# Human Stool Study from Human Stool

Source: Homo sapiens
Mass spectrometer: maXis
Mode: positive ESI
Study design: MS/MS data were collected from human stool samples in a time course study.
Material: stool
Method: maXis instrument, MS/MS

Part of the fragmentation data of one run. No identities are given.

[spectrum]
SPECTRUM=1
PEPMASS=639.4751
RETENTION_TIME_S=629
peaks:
150.1001[55]
155.0712[55]
262.1971[43]
301.1452[49]
321.2064[238]
322.2122[80]
323.2501[113]
337.1307[40]
337.1678[49]
337.2113[43]
339.2131[792]
339.2678[49]
340.2159[160]
341.2031[120]
342.2104[95]
343.2167[178]
355.2043[85]
356.2162[71]
357.2251[999]
358.2296[228]
359.2284[52]
373.2103[51]
375.2342[435]
376.2399[138]
377.2421[44]
637.3906[73]
637.4483[63]
639.4755[115]

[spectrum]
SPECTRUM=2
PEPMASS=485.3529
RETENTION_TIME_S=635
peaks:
95.0862[38]
98.9828[40]
132.0786[40]
145.0994[59]
147.0816[65]
156.0146[35]
161.1306[54]
175.1098[34]
187.9436[37]
203.1422[44]
205.1188[34]
227.0915[35]
243.0866[45]
265.1383[34]
287.2402[37]
288.2417[41]
295.1706[39]
307.1641[38]
313.2710[46]
321.2712[445]
322.2775[185]
336.1506[35]
339.2105[64]
395.2473[66]
456.3450[41]
466.3096[40]
483.3292[61]
485.3541[999]

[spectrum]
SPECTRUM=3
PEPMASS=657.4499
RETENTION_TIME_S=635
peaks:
185.0063[130]
189.0049[93]
198.9991[131]
199.0240[132]
215.0550[178]
252.0742[116]
255.0854[95]
271.0782[207]
273.0773[117]
289.0891[104]
299.1118[205]
301.1105[94]
335.1620[95]
336.1712[477]
337.1769[862]
338.1769[266]
339.1767[445]
340.1773[208]
341.1741[192]
354.1853[198]
355.1878[999]
356.1895[145]
357.1904[412]
358.1882[121]
373.1805[320]
374.1859[108]
375.1833[177]
655.4464[100]

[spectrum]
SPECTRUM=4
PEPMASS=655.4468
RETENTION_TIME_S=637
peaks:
174.9860[128]
185.0091[102]
199.0240[124]
203.0210[86]
213.0403[86]
238.0610[85]
252.0756[111]
271.0772[166]
289.0887[147]
299.1118[276]
334.1556[120]
335.1654[96]
336.1732[516]
337.1756[847]
338.1811[326]
339.1785[298]
340.1783[94]
353.1717[179]
354.1845[241]
355.1860[999]
356.1909[340]
357.1879[146]
371.1820[345]
372.1850[111]
373.1849[276]
374.1826[92]
375.1840[175]
653.4070[108]

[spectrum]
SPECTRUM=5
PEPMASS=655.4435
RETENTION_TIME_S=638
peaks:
170.9924[212]
185.0075[152]
187.0036[128]
215.0543[183]
217.0433[137]
238.0612[213]
256.0730[167]
271.0815[291]
273.0720[126]
299.1108[328]
301.1082[132]
321.2359[229]
336.1689[424]
337.1734[655]
338.1775[152]
339.1785[210]
353.1744[403]
354.1816[337]
355.1823[768]
356.1855[292]
370.1843[194]
371.1838[999]
372.1860[517]
373.1823[871]
374.1877[167]
375.1798[375]
391.1938[239]
653.4267[158]

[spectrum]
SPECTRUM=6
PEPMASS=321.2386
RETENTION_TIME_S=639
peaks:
84.0235[49]
89.0599[48]
95.0860[97]
107.0877[51]
120.0875[52]
125.0940[55]
133.1131[51]
135.1203[59]
141.1213[49]
151.1421[55]
155.0773[52]
161.1291[52]
172.1575[51]
173.1299[83]
189.0788[68]
200.1166[56]
201.1656[128]
221.1104[51]
223.1130[54]
227.1744[65]
231.1756[56]
231.8033[52]
269.2188[69]
277.2157[50]
288.2339[60]
299.1451[52]
305.2542[49]
321.2359[999]

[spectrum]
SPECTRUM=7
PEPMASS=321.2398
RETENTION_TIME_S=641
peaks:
95.0850[269]
98.9870[264]
119.0876[298]
123.0792[256]
133.1200[256]
145.1006[348]
145.1234[281]
147.1125[252]
157.0977[269]
160.1153[302]
171.0717[306]
175.1148[260]
183.1081[357]
185.1337[264]
201.1641[999]
202.1614[319]
215.0970[306]
218.1089[260]
219.1228[252]
231.1260[290]
232.1697[260]
235.1169[273]
242.1577[264]
243.1702[264]
259.2450[323]
263.2352[248]
270.2113[264]
287.2243[420]

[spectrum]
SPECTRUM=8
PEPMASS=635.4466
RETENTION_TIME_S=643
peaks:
159.1158[94]
195.9486[52]
200.8679[49]
321.2322[183]
322.2450[68]
335.1174[48]
335.1539[86]
335.2142[60]
336.3483[55]
336.7155[49]
337.2055[999]
338.2141[228]
339.1922[123]
339.2157[141]
341.1983[62]
355.2088[770]
356.2141[268]
357.2068[107]
363.3453[60]
373.2197[436]
374.2309[57]
375.2185[49]
413.1834[54]
451.2676[49]
618.4372[57]
633.4299[55]
633.4943[73]
635.4476[340]

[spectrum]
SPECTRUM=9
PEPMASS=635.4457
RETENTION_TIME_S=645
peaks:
111.0439[61]
147.1246[57]
180.1023[75]
231.1407[56]
232.0997[56]
253.2467[68]
301.1833[61]
321.2319[162]
322.2376[64]
335.1153[88]
335.2082[81]
336.1324[63]
337.2025[999]
338.2100[239]
339.2082[96]
339.2551[63]
341.1895[77]
341.2468[66]
355.2085[762]
356.2112[103]
366.1920[56]
373.2186[415]
374.2224[152]
485.4124[54]
602.1288[57]
632.4445[71]
633.4349[59]
635.4402[335]

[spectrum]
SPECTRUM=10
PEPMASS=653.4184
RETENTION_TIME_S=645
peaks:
185.0073[120]
215.0546[288]
217.0504[87]
271.0798[239]
272.0785[78]
273.0751[120]
284.0878[122]
289.0891[131]
297.0972[77]
299.1074[199]
334.1501[79]
350.1484[88]
351.1526[96]
352.1648[210]
353.1703[419]
354.1778[127]
355.1733[337]
357.1686[133]
370.1836[157]
371.1827[999]
372.1849[337]
373.1830[677]
374.1833[187]
375.1784[298]
391.1907[96]
393.1859[85]
651.4169[88]
653.4146[225]

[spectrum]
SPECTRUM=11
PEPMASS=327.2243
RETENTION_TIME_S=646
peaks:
91.8976[43]
122.1039[42]
151.1100[65]
151.1907[50]
153.0910[46]
163.1502[68]
165.9931[44]
167.1346[63]
170.1522[47]
199.1105[43]
204.8677[60]
217.1787[53]
223.1184[45]
231.2584[47]
240.1198[51]
240.2739[49]
243.0890[43]
255.2020[47]
258.1030[43]
263.1474[51]
264.0898[45]
266.2461[49]
282.2851[66]
286.0782[48]
305.1459[48]
308.2616[60]
324.3022[50]
327.2229[999]

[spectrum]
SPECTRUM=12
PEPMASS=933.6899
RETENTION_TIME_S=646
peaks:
337.1978[123]
338.2053[37]
343.2152[21]
355.2103[270]
356.2109[56]
373.2191[142]
374.2238[29]
635.4454[999]
636.4478[552]
637.4499[134]
638.4504[20]

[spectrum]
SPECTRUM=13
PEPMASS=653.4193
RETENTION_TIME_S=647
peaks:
173.0077[83]
185.0096[79]
215.0542[360]
217.0486[92]
243.0488[88]
271.0786[303]
273.0748[117]
284.0863[87]
289.0930[106]
299.1086[161]
350.1469[124]
351.1551[79]
352.1682[154]
353.1722[481]
354.1752[90]
355.1719[354]
356.1737[85]
357.1684[166]
370.1850[106]
371.1829[999]
372.1856[247]
373.1832[644]
374.1857[151]
375.1766[243]
391.1921[166]
393.1879[80]
651.4186[150]
653.4194[183]

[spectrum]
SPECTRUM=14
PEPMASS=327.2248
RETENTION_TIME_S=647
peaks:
93.0695[61]
104.9631[86]
108.0400[96]
121.0996[86]
131.0774[79]
135.1133[64]
139.0040[67]
149.0890[67]
169.1039[95]
178.1641[69]
181.1604[70]
187.1104[66]
187.1430[82]
201.0536[64]
205.9734[77]
227.1780[77]
241.1192[61]
244.7284[65]
250.0872[79]
255.2246[87]
257.0665[71]
258.0554[59]
265.2673[61]
279.2314[60]
294.0953[65]
309.2329[117]
311.3198[72]
327.2229[999]

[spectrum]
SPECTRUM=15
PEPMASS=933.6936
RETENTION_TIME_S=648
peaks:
337.1994[110]
338.2035[21]
343.2159[23]
355.2106[231]
356.2129[53]
373.2210[105]
374.2239[21]
635.4462[999]
636.4500[393]
637.4525[136]
638.4581[22]

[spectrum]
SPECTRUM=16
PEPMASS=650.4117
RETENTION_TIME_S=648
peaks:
185.0075[56]
215.0541[137]
256.1049[55]
271.0781[134]
273.0725[56]
282.0855[71]
284.0858[70]
289.0897[81]
295.0936[57]
296.1392[55]
299.1096[99]
321.2339[104]
332.1378[54]
334.1544[95]
350.1490[166]
351.1581[64]
352.1649[298]
353.1711[347]
354.1778[64]
355.1727[172]
369.1841[81]
370.1845[222]
371.1813[999]
372.1849[255]
373.1831[347]
391.1937[103]
647.4236[57]
650.4170[135]

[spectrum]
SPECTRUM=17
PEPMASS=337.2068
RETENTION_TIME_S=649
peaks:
49.0178[508]
95.0845[516]
107.0838[620]
119.8479[556]
123.1144[999]
133.1038[765]
137.1310[580]
139.1072[516]
141.1272[508]
145.0658[564]
149.0284[637]
153.0542[556]
161.1295[717]
179.0531[524]
199.0969[830]
199.1445[628]
207.0998[532]
209.0660[588]
210.1135[491]
223.0921[628]
241.1471[540]
243.9021[588]
253.2520[500]
289.1735[548]
292.1828[524]
297.1473[500]
304.2201[588]
314.2024[572]

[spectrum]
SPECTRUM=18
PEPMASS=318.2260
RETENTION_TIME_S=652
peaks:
95.0826[458]
97.1000[342]
107.0848[366]
109.1003[321]
110.1038[226]
121.0982[162]
123.1164[250]
133.0980[389]
137.0954[219]
141.1249[999]
142.1284[200]
147.1135[213]
149.1309[163]
151.1101[247]
151.1454[169]
153.1295[207]
161.1288[301]
163.1389[159]
165.0849[155]
165.1668[166]
169.1550[199]
207.1667[193]
235.2376[251]
245.2210[447]
253.2478[392]
254.2497[182]
264.2321[203]
299.2521[214]

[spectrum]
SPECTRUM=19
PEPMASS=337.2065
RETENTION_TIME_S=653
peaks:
91.0573[459]
92.9812[476]
93.0713[766]
97.9729[516]
107.0813[862]
109.1056[484]
119.0809[621]
120.0895[540]
123.1120[766]
131.0850[468]
137.0881[476]
141.1230[516]
145.0298[540]
149.0889[500]
151.0393[757]
166.0239[492]
166.1108[459]
175.0696[492]
179.0644[532]
181.0880[484]
182.0898[492]
187.0640[999]
197.0935[524]
200.1245[484]
219.1754[476]
223.8674[604]
280.2637[621]
298.2655[685]

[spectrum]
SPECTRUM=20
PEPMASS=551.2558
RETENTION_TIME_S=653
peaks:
408.2180[16]
422.2358[14]
423.2439[44]
424.2540[25]
436.2167[32]
449.2238[22]
450.2362[26]
451.2418[73]
452.2405[26]
453.2424[15]
463.2014[30]
464.2065[24]
477.2209[37]
494.2252[15]
495.2659[136]
496.2652[44]
497.2725[14]
507.2290[13]
508.2391[28]
509.2351[28]
522.2544[19]
523.2617[391]
524.2671[125]
525.2704[31]
535.2291[26]
536.2318[55]
537.2310[17]
551.2552[999]

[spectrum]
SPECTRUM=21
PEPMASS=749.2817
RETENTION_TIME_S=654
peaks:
194.1246[206]
225.0132[111]
226.0101[96]
240.0000[203]
240.9985[163]
300.2540[99]
321.2299[109]
355.2045[134]
367.1513[258]
377.1320[547]
378.1299[155]
395.1346[392]
396.1391[145]
419.0752[97]
435.1065[107]
447.2416[174]
451.2774[156]
453.2544[98]
453.2921[164]
473.1023[116]
547.2616[317]
548.2668[312]
549.2612[108]
578.1440[763]
579.1471[470]
580.1484[255]
635.4402[99]
749.2797[999]

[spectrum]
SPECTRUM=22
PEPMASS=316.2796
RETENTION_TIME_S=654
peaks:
95.0856[321]
105.0322[97]
105.0700[263]
107.0855[178]
109.0992[263]
119.0829[177]
123.1162[281]
133.0994[173]
135.1143[103]
137.1297[105]
141.1265[999]
147.1138[179]
161.1299[195]
163.1463[192]
165.1226[121]
167.1393[96]
169.1578[99]
175.1458[109]
189.1628[126]
218.1054[107]
235.2391[197]
236.2392[125]
245.2207[162]
253.2476[457]
254.2480[97]
263.2347[271]
264.2295[96]
281.2452[294]

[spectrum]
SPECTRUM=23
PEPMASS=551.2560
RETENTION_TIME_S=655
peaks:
407.2120[14]
423.2442[42]
435.2076[27]
436.2175[25]
449.2274[31]
450.2337[37]
451.2405[71]
452.2434[21]
463.2046[26]
464.2101[16]
477.2271[17]
478.2249[23]
479.2716[16]
480.2360[13]
495.2671[122]
496.2684[53]
507.2266[19]
508.2376[44]
509.2388[17]
510.2421[13]
522.2492[25]
523.2613[461]
524.2645[165]
525.2638[28]
533.2408[13]
536.2330[60]
537.2319[22]
551.2551[999]

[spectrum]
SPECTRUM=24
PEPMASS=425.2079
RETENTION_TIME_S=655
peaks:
105.0689[159]
108.0460[154]
110.1032[145]
125.1071[140]
131.0862[140]
138.9991[152]
149.0972[245]
155.0869[166]
165.0877[570]
169.0246[154]
201.1637[170]
207.0593[430]
217.1930[142]
229.2044[140]
240.1518[168]
259.7470[189]
281.1326[250]
297.2119[189]
309.1298[236]
337.2011[352]
339.2727[159]
355.2080[693]
356.2113[245]
365.1852[999]
367.1889[145]
373.2286[149]
374.2210[219]
425.2115[616]

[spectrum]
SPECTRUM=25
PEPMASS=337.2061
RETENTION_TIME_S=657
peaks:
92.0577[94]
96.9930[91]
98.0391[102]
109.1005[85]
121.0301[76]
124.0489[75]
137.1354[96]
143.0370[99]
147.0414[253]
154.1156[76]
155.0869[82]
156.0315[93]
175.0428[82]
183.1373[85]
196.8619[76]
203.0301[999]
204.0360[124]
204.0675[77]
217.1056[77]
219.1253[80]
243.1727[91]
246.0951[84]
262.1102[98]
263.2275[77]
269.1302[90]
275.1143[80]
279.2011[76]
311.2001[91]

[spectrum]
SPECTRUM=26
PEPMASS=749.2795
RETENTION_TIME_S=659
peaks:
194.1229[185]
216.1199[168]
225.0092[564]
235.0070[159]
239.9983[352]
321.2385[157]
367.1297[250]
376.1133[172]
377.1298[539]
378.1362[411]
395.1380[305]
396.1390[212]
449.1977[231]
451.2358[214]
451.2794[261]
451.3113[350]
455.3449[257]
547.2622[216]
548.2632[484]
549.2756[172]
549.3730[157]
578.1476[677]
579.1477[594]
580.1495[159]
615.3708[155]
683.4473[178]
745.4359[176]
749.2818[999]

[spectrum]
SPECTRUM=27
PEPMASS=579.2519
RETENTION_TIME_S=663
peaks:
447.2131[29]
462.2288[22]
489.2591[56]
506.2240[48]
507.2642[31]
517.2537[27]
518.2549[20]
535.2625[999]
536.2650[406]
537.2755[320]
538.2831[98]
539.2768[20]

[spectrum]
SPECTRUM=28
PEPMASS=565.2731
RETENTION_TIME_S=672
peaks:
128.1043[31]
135.1134[31]
141.0529[32]
168.0692[32]
173.1448[31]
201.0003[32]
203.0373[39]
216.0939[32]
254.1526[32]
275.1413[39]
276.2106[31]
290.1006[31]
311.1833[32]
313.2977[36]
316.8082[31]
317.1695[39]
335.1332[49]
355.2097[31]
381.4492[33]
398.0992[31]
467.3443[36]
477.2217[46]
492.2341[40]
506.2594[72]
531.4114[33]
562.3585[34]
563.3981[32]
565.2704[999]

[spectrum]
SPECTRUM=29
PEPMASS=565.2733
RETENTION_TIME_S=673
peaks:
95.0863[37]
107.0856[36]
109.1022[46]
161.1333[54]
171.1422[37]
173.9962[38]
203.0323[38]
208.0216[35]
229.1512[59]
240.1362[37]
249.1384[37]
273.2590[37]
306.2001[37]
324.9160[35]
329.2298[54]
333.1429[59]
340.2084[36]
355.2108[47]
374.6824[36]
411.3471[42]
453.2213[38]
475.4066[40]
506.2569[78]
507.2641[45]
537.2396[50]
551.2556[38]
562.4043[39]
565.2731[999]

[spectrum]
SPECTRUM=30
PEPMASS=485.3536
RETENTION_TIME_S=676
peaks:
111.1155[35]
121.1070[42]
133.1025[57]
149.1306[55]
158.0797[35]
162.0227[38]
163.1454[40]
179.1625[38]
179.1811[38]
180.0656[35]
187.1462[50]
206.2079[35]
223.0540[36]
233.2283[36]
262.1595[52]
296.1825[37]
300.2536[54]
321.2591[46]
322.2661[38]
351.8553[43]
351.9672[41]
399.9103[39]
411.3154[48]
415.9888[36]
423.2894[49]
449.2775[35]
483.3415[38]
485.3527[999]

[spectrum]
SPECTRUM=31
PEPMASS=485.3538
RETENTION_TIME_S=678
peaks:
105.0327[51]
120.0856[53]
136.0790[44]
145.0208[52]
153.0940[66]
159.0134[49]
161.1284[75]
165.1192[44]
175.1421[47]
179.1440[45]
181.2011[49]
192.0758[56]
193.1268[69]
196.1662[54]
211.0920[48]
211.1180[51]
212.1156[45]
215.1808[56]
231.1810[49]
316.1336[51]
321.2754[72]
343.2144[51]
350.1463[51]
423.1715[47]
482.3831[63]
483.3031[63]
483.3678[107]
485.3529[999]

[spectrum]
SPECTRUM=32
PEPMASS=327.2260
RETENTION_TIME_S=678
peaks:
100.0733[95]
105.0714[114]
124.0902[114]
129.0739[95]
136.1230[160]
140.1223[103]
145.0208[113]
151.0033[108]
155.0604[103]
160.1232[110]
166.1629[111]
173.0092[88]
174.1484[91]
189.0027[139]
207.8756[89]
234.0002[99]
236.1427[108]
239.1856[127]
281.0922[100]
284.0882[119]
285.1672[91]
286.0023[89]
288.1646[97]
303.1007[110]
303.1756[135]
325.2152[144]
325.2890[89]
327.2254[999]

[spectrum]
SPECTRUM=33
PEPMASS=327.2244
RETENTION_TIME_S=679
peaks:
71.9306[99]
109.0979[182]
110.9730[97]
112.9717[102]
123.1190[120]
125.0587[115]
137.0265[109]
151.8911[120]
156.9346[99]
177.1620[130]
181.0832[104]
198.0972[129]
209.0836[101]
212.1298[101]
225.0415[109]
241.1167[106]
265.2194[101]
267.2140[135]
268.8769[102]
270.9572[134]
271.2301[130]
271.9069[104]
285.1642[113]
303.1770[186]
303.2368[120]
325.2075[262]
325.2477[125]
327.2250[999]

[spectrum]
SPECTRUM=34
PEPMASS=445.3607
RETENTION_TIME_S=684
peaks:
95.0837[94]
111.0812[152]
131.0844[59]
136.0717[91]
136.1086[62]
137.0964[102]
149.0864[81]
149.1313[59]
153.1231[67]
161.0918[105]
163.0766[84]
165.0524[61]
165.0887[999]
166.0947[117]
177.0877[60]
179.0979[63]
182.0741[109]
191.1095[85]
194.0943[63]
201.1237[184]
203.1036[129]
204.1107[105]
205.1147[88]
208.1129[59]
218.1939[58]
293.2767[78]
331.2628[91]
338.2016[58]

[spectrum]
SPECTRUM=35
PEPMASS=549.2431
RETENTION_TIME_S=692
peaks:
142.0265[39]
420.1767[34]
421.2370[102]
422.2202[41]
422.2463[40]
433.1933[65]
447.2103[48]
449.2273[78]
461.1935[71]
492.1991[43]
493.2560[94]
494.2608[54]
508.2495[41]
509.2505[50]
520.2541[35]
521.2482[331]
521.3395[42]
522.2504[97]
523.2601[60]
524.2704[39]
528.4709[37]
529.4763[46]
531.2879[38]
546.4028[55]
546.4807[140]
547.4861[87]
547.5425[34]
549.2431[999]

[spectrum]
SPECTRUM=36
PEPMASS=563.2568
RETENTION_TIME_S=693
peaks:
123.0728[16]
133.0607[16]
143.0836[17]
149.1308[21]
179.1148[17]
196.1077[17]
207.0453[16]
238.1814[15]
265.1970[16]
266.1690[18]
280.0533[15]
327.2601[17]
332.1507[16]
375.2523[16]
430.2214[17]
431.2233[17]
445.2290[34]
490.1732[20]
490.2309[35]
503.3174[15]
504.1414[16]
504.2462[94]
505.2493[36]
506.2419[17]
541.1038[17]
545.2554[24]
561.4030[39]
563.2574[999]

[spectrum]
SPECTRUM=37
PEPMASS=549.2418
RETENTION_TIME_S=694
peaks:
145.0961[47]
211.1458[37]
217.0357[38]
397.1994[42]
404.1943[39]
420.2138[37]
421.2392[46]
433.1966[154]
448.2133[39]
461.2015[41]
475.2038[37]
476.2097[39]
492.2072[38]
493.2546[96]
494.2575[69]
495.2702[41]
503.2223[56]
505.2623[43]
509.2374[45]
521.2493[468]
522.2514[138]
523.2549[85]
524.2629[53]
528.4764[44]
529.4754[57]
546.4842[127]
547.4815[165]
549.2393[999]

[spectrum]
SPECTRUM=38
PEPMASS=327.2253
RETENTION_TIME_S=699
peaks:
91.0543[133]
107.0830[159]
109.1008[286]
110.1059[165]
119.0833[234]
125.1011[139]
131.0855[284]
133.0993[314]
135.1153[282]
144.9778[151]
159.1438[153]
161.1285[141]
169.1012[173]
173.0067[133]
187.1029[143]
187.1433[155]
189.1545[163]
195.1098[193]
201.1587[145]
202.1636[153]
215.8825[224]
217.7838[137]
233.8865[165]
235.8954[135]
241.1541[218]
267.0909[143]
325.2032[177]
327.2230[999]

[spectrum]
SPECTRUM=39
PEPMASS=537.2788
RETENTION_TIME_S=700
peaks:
105.0713[24]
142.0240[36]
163.1048[25]
184.0627[45]
267.1433[30]
408.2248[28]
421.2236[39]
422.2433[72]
424.2470[30]
435.2500[54]
436.2584[35]
437.2657[95]
438.2650[31]
449.2253[38]
463.2408[26]
464.2377[35]
464.2856[28]
465.2673[34]
494.2585[27]
509.2859[389]
510.2888[203]
511.3065[29]
521.2368[37]
522.2526[128]
523.2667[43]
534.3747[25]
535.3193[34]
537.2780[999]

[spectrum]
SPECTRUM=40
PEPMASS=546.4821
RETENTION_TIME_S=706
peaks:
129.0662[145]
159.1111[151]
163.1439[175]
197.0802[141]
227.1906[141]
276.1945[145]
318.1653[177]
328.2336[149]
333.2309[160]
375.3275[198]
405.2227[162]
421.2292[355]
433.1894[204]
444.2317[158]
461.1951[147]
462.2298[202]
473.5664[164]
490.2357[459]
491.2384[191]
493.2600[206]
495.2749[294]
505.2722[143]
506.2271[250]
521.2437[999]
522.2497[208]
523.2716[170]
529.4726[160]
546.4782[816]

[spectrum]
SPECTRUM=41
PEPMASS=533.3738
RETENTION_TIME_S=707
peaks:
279.1539[32]
407.2170[59]
419.2095[22]
421.2350[39]
422.2412[71]
434.2058[30]
435.2471[121]
436.2517[80]
437.2648[291]
448.2206[31]
448.3129[21]
449.2279[96]
450.2651[24]
463.2440[145]
464.2475[40]
465.2934[43]
479.2343[41]
493.2210[52]
494.2540[74]
507.2306[25]
508.2407[145]
509.2838[999]
510.2866[26]
521.2512[135]
522.2558[172]
533.3726[35]

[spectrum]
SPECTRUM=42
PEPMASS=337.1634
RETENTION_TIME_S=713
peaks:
130.9993[365]
140.9824[432]
142.9933[279]
148.9888[295]
153.0193[295]
155.0008[634]
156.9772[507]
157.0145[310]
164.9998[229]
165.0197[336]
167.0347[232]
169.0152[341]
170.9941[586]
174.9892[999]
176.9865[371]
179.0079[243]
184.9841[426]
185.0083[584]
187.0031[367]
189.0050[592]
191.0008[242]
199.0007[306]
199.0235[723]
200.9969[288]
203.0192[347]
211.0262[256]
219.0681[255]
225.0409[367]

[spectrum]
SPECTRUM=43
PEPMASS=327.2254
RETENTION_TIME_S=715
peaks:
107.0862[116]
109.0635[109]
109.1005[118]
111.1115[104]
135.0793[100]
141.1195[109]
145.0640[127]
149.0945[104]
154.0104[102]
156.0026[129]
156.1541[118]
159.0737[106]
164.1586[104]
167.1485[106]
173.1219[107]
209.1675[120]
211.0720[100]
213.8622[104]
215.8872[135]
221.1083[106]
238.8939[104]
248.9086[113]
251.8928[120]
261.8884[184]
297.1212[100]
318.1942[118]
325.2099[198]
327.2257[999]

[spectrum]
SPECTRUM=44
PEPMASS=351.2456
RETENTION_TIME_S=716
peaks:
58.9010[173]
93.0161[115]
105.0674[120]
107.0856[210]
121.0612[115]
123.0772[238]
125.0277[115]
125.1255[111]
133.9955[115]
135.1192[109]
138.0126[115]
169.0089[136]
179.1403[999]
180.1491[247]
182.0449[104]
187.1518[113]
190.0809[106]
196.0854[134]
203.0349[113]
230.1394[116]
243.1645[118]
247.0857[141]
251.1958[104]
269.1380[118]
297.2648[122]
304.8523[104]
309.2143[174]
349.2683[120]

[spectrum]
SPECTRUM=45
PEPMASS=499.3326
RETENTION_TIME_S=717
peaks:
98.9854[173]
110.0704[85]
121.1050[83]
134.1060[76]
150.0643[81]
155.0085[132]
157.9763[76]
161.1293[75]
163.1476[78]
173.1452[76]
177.8719[78]
203.0293[81]
212.1069[96]
217.1944[85]
219.1321[122]
234.0914[77]
237.1823[76]
261.1942[75]
265.1290[101]
272.9176[77]
277.0245[76]
317.2372[78]
339.0767[81]
390.2547[78]
421.1620[94]
481.3208[165]
497.3146[88]
499.3336[999]

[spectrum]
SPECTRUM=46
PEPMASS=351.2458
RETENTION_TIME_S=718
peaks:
46.9147[73]
107.0838[67]
109.0664[222]
116.0704[70]
121.1005[68]
122.0744[78]
123.0805[237]
133.0998[70]
136.9870[76]
153.0914[70]
159.1163[69]
162.9881[69]
173.1242[71]
175.1482[94]
177.0139[73]
179.1407[999]
180.0176[69]
180.1447[164]
231.1778[75]
232.1217[80]
235.1051[69]
253.8933[73]
274.1733[68]
293.2084[188]
309.2206[114]
331.2622[162]
349.2682[418]
351.2479[149]

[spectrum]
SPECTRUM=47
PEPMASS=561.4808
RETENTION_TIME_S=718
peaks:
95.0861[86]
109.1015[74]
123.1164[104]
135.1169[93]
137.1314[115]
151.1442[87]
173.1267[75]
175.1458[76]
209.1510[103]
223.1691[70]
265.2102[64]
279.2252[85]
293.2439[138]
307.2591[124]
321.2721[98]
335.2892[105]
377.3352[77]
391.3518[74]
405.3654[115]
419.3866[139]
431.3739[69]
445.3558[69]
449.3540[62]
477.3898[96]
543.4706[172]
544.4702[99]
559.3873[143]
561.4800[999]

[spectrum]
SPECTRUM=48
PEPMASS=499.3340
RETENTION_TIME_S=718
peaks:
45.0281[130]
132.0468[126]
133.1019[114]
155.0072[415]
163.1379[112]
177.1700[135]
191.1044[200]
213.1618[115]
215.0728[119]
217.1047[135]
245.2300[122]
247.9644[110]
265.2098[119]
267.0809[112]
272.1266[115]
280.9754[110]
302.2859[121]
337.1941[115]
367.2553[114]
375.2483[110]
377.2725[110]
451.2474[154]
459.2333[126]
481.3280[112]
484.3458[119]
497.3077[185]
497.3681[153]
499.3345[999]

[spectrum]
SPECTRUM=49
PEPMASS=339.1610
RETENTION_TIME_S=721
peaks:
116.9855[230]
132.9937[282]
140.9854[230]
142.9805[256]
142.9978[252]
155.0018[328]
156.9791[400]
157.0132[263]
164.9928[245]
167.0044[222]
169.0144[310]
170.9940[908]
172.9879[332]
174.9887[424]
176.9855[255]
181.0290[227]
182.9964[232]
184.9880[216]
185.0105[389]
186.9797[368]
187.0062[285]
189.0050[999]
190.9993[426]
198.9990[416]
199.0222[239]
201.0194[220]
213.0182[225]
267.0813[302]

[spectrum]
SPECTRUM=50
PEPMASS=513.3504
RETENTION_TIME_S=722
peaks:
93.0796[70]
107.0869[135]
142.0253[70]
165.0532[66]
177.1282[99]
205.0798[74]
205.1215[120]
217.1598[71]
245.0472[72]
245.1513[96]
249.1089[102]
259.1342[67]
260.1404[83]
322.1319[66]
338.1485[67]
339.1069[74]
341.2039[67]
341.3030[77]
369.3600[67]
397.2679[591]
397.3764[80]
398.2696[181]
399.2884[86]
439.3575[68]
495.3252[78]
510.3220[84]
511.3357[446]
513.3480[999]

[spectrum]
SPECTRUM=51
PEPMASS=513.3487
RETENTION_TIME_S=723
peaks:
97.0659[109]
109.0988[158]
135.1157[96]
137.0593[112]
141.0888[95]
147.1181[176]
151.0737[176]
166.0971[98]
166.1682[130]
170.1065[99]
183.0872[99]
187.1465[110]
191.0732[105]
191.1047[103]
192.0677[156]
317.2552[109]
317.9673[112]
337.1727[117]
341.2988[105]
363.4034[95]
371.3699[170]
397.2645[806]
398.2675[126]
403.1613[100]
406.2564[100]
511.2805[100]
511.3263[455]
513.3489[999]
